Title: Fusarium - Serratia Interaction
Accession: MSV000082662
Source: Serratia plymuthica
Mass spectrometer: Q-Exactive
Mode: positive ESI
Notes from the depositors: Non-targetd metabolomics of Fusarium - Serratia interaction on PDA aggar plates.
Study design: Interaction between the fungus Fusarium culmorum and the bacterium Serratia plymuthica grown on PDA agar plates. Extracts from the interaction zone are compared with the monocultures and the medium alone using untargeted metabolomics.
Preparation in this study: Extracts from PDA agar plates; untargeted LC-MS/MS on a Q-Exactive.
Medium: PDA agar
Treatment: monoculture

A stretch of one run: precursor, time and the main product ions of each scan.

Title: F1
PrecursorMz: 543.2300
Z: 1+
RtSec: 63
Mz: [219.048,275.110,291.105]
I: [169,862,1000]

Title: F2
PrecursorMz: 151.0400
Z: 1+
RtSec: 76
Mz: [87.044,89.060,119.016]
I: [1000,23,88]

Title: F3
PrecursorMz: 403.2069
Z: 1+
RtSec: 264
Mz: [84.045,130.050,184.097,202.107]
I: [391,1000,192,441]

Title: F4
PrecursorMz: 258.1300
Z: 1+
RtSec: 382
Mz: [112.076,140.071,186.076,258.134]
I: [109,1000,778,35]

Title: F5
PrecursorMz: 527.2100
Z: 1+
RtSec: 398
Mz: [151.037,183.063,239.089,311.110]
I: [36,250,293,1000]

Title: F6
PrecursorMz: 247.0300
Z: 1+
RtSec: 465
Mz: [97.028,219.032,229.053,247.027]
I: [28,1000,355,992]

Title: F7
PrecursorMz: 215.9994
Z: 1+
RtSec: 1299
Mz: [76.058,87.977,173.989]
I: [39,1000,817]

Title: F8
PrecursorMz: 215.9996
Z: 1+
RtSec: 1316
Mz: [87.977,122.912,173.989]
I: [1000,35,673]
